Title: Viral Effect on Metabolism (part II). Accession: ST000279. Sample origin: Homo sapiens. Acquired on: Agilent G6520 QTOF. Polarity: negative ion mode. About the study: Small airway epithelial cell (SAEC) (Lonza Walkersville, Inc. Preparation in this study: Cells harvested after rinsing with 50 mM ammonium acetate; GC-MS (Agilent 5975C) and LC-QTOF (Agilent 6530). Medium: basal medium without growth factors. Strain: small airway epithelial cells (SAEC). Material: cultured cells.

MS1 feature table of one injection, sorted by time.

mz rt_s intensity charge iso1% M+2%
418.253 1609 1.6e3 - - -
1120.139 1609 1.4e3 - - -
327.018 1609 1.1e3 - - -
446.273 1609 1.0e3 - - -
503.283 1609 9.5e2 - - -
641.328 1609 9.0e2 - - -
236.177 1610 1.9e3 - - -
404.233 1610 1.8e3 - - -
431.273 1610 1.3e3 - - -
515.279 1610 1.3e3 - - -
621.356 1610 1.1e3 - - -
603.347 1610 1.0e3 - - -
755.457 1611 1.8e3 1 61 -
624.407 1611 1.7e3 - - -
566.313 1611 1.4e3 - - -
600.379 1611 1.3e3 - - -
307.012 1611 1.1e3 - - -
297.200 1611 1.1e3 - - -
297.239 1611 1.0e3 - - -
350.110 1611 9.8e2 - - -
505.278 1611 9.2e2 - - -
798.495 1611 9.0e2 - - -
565.323 1612 2.0e3 - - -
445.291 1612 1.9e3 - - -
1088.220 1612 1.7e3 - - -
301.235 1612 1.5e3 - - -
1088.114 1612 1.5e3 2 67 -
517.283 1612 1.5e3 - - -
117.000 1612 1.4e3 - - -
584.332 1612 1.3e3 - - -
564.343 1612 1.1e3 - - -
485.268 1612 1.0e3 - - -
637.357 1612 9.9e2 - - -
608.383 1613 1.9e3 - - -
205.054 1613 1.7e3 - - -
415.277 1613 1.6e3 - - -
286.048 1613 1.6e3 - - -
511.288 1613 1.3e3 - - -
495.286 1613 1.3e3 - - -
1088.510 1613 1.3e3 - - -
232.179 1613 1.2e3 - - -
650.418 1613 1.2e3 - - -
665.334 1613 1.2e3 - - -
155.061 1613 1.2e3 - - -
478.317 1613 1.2e3 - - -
563.353 1613 1.2e3 - - -
513.288 1613 1.1e3 - - -
601.352 1613 1.1e3 - - -
548.291 1613 1.0e3 - - -
571.245 1613 9.6e2 - - -
619.340 1613 8.9e2 - - -
500.275 1613 8.8e2 - - -
497.286 1614 2.2e3 - - -
1120.025 1614 1.9e3 - - -
511.280 1614 1.4e3 - - -
663.347 1614 1.4e3 - - -
989.456 1614 1.1e3 - - -
389.263 1614 1.0e3 - - -
617.365 1614 1.0e3 - - -
359.197 1614 9.8e2 - - -
263.106 1614 9.6e2 - - -
504.318 1614 9.1e2 - - -
489.286 1615 2.3e3 - - -
487.283 1615 2.2e3 - - -
347.212 1615 2.1e3 - - -
499.280 1615 1.9e3 - - -
199.170 1615 1.6e3 - - -
1119.913 1615 1.4e3 3 130 -
430.248 1615 1.4e3 - - -
1120.355 1615 1.3e3 - - -
492.319 1615 1.1e3 - - -
383.119 1615 1.1e3 - - -
369.103 1615 1.1e3 - - -
502.348 1615 1.1e3 - - -
287.046 1615 9.6e2 - - -
430.974 1616 2.6e3 - - -
494.968 1616 2.4e3 - - -
409.278 1616 2.0e3 - - -
477.330 1616 1.9e3 - - -
530.965 1616 1.8e3 - - -
254.022 1616 1.5e3 - - -
474.282 1616 1.5e3 - - -
420.261 1616 1.3e3 - - -
635.362 1616 1.3e3 1 60 -
699.426 1616 1.2e3 - - -
217.103 1616 1.1e3 - - -
498.271 1616 9.5e2 - - -
429.265 1616 9.2e2 - - -
432.265 1617 2.3e3 - - -
480.969 1617 2.2e3 3 47 -
192.070 1617 2.2e3 - - -
462.291 1617 1.6e3 - - -
287.221 1617 1.4e3 - - -
775.433 1617 1.2e3 - - -
349.192 1617 1.0e3 - - -
448.269 1618 2.3e3 - - -
625.395 1618 1.5e3 - - -
446.280 1618 1.2e3 - - -
180.997 1618 1.2e3 - - -
224.166 1618 1.1e3 - - -
178.985 1618 1.1e3 - - -
291.214 1618 9.7e2 - - -
611.344 1618 9.3e2 - - -
279.234 1618 9.0e2 - - -
567.302 1618 8.9e2 - - -
475.300 1619 2.1e3 - - -
436.283 1619 1.6e3 - - -
580.962 1619 1.6e3 - - -
457.291 1619 1.3e3 - - -
255.025 1619 1.2e3 - - -
431.271 1619 1.1e3 - - -
249.975 1620 2.1e3 - - -
489.290 1620 2.0e3 - - -
220.065 1620 1.6e3 - - -
492.324 1620 1.1e3 - - -
470.252 1620 1.1e3 - - -
584.340 1620 1.1e3 - - -
451.313 1620 1.1e3 - - -
650.415 1620 9.7e2 - - -
478.311 1620 9.3e2 - - -
647.361 1620 8.8e2 - - -
293.177 1621 2.4e3 - - -
414.253 1621 2.2e3 - - -
419.273 1621 2.0e3 - - -
304.170 1621 1.9e3 - - -
365.109 1621 1.5e3 - - -
457.286 1621 1.3e3 - - -
401.288 1621 9.9e2 - - -
297.154 1622 2.4e3 - - -
261.127 1622 1.5e3 - - -
490.302 1622 1.5e3 - - -
464.290 1622 1.3e3 - - -
538.327 1622 1.2e3 - - -
502.252 1622 8.8e2 - - -
512.292 1622 8.8e2 - - -
437.269 1623 1.5e3 - - -
214.914 1623 1.3e3 - - -
311.168 1623 1.2e3 - - -
465.292 1623 1.2e3 - - -
361.192 1623 1.1e3 - - -
514.292 1623 9.4e2 - - -
664.345 1623 8.9e2 - - -
291.102 1624 1.7e3 - - -
180.995 1624 1.4e3 - - -
446.274 1624 1.3e3 - - -
383.122 1624 1.2e3 - - -
325.183 1624 1.0e3 - - -
235.113 1625 1.0e3 - - -
196.995 1626 2.5e3 - - -
444.251 1626 9.4e2 - - -
485.268 1626 9.3e2 - - -
276.050 1626 8.8e2 - - -
268.155 1627 1.1e3 - - -
334.146 1627 1.1e3 - - -
294.891 1627 9.9e2 - - -
537.336 1627 9.3e2 - - -
306.076 1627 8.9e2 - - -
516.290 1628 9.4e2 - - -
345.000 1629 2.0e3 - - -
262.075 1629 1.4e3 - - -
196.905 1629 1.1e3 - - -
297.201 1629 1.0e3 - - -
388.133 1630 1.2e3 - - -
470.258 1630 1.1e3 - - -
517.283 1630 1.1e3 - - -
361.189 1630 1.0e3 - - -
145.032 1631 9.9e2 - - -
194.937 1632 2.5e3 - - -
463.296 1632 2.3e3 - - -
202.054 1632 2.2e3 - - -
625.388 1632 1.1e3 - - -
445.280 1633 1.1e3 - - -
316.064 1633 1.0e3 - - -
637.360 1634 9.5e2 - - -
347.088 1634 8.8e2 - - -
271.079 1635 1.8e3 - - -
489.285 1635 1.5e3 - - -
261.058 1635 9.3e2 - - -
262.077 1636 1.4e3 - - -
351.094 1637 2.0e3 - - -
194.058 1637 9.0e2 - - -
477.327 1638 1.3e3 - - -
288.909 1638 8.9e2 - - -
345.088 1639 1.9e3 - - -
130.994 1639 1.4e3 - - -
263.104 1639 1.1e3 - - -
377.189 1639 1.0e3 - - -
318.145 1639 1.0e3 - - -
402.995 1640 9.7e2 - - -
365.227 1641 2.1e3 1 27 -
347.211 1641 1.3e3 - - -
423.092 1641 9.0e2 - - -
489.288 1642 1.5e3 - - -
286.099 1642 1.0e3 - - -
263.041 1643 1.4e3 - - -
341.031 1643 1.4e3 - - -
255.022 1644 1.2e3 - - -
436.280 1644 1.0e3 - - -
276.048 1645 1.2e3 - - -
419.263 1646 1.1e3 - - -
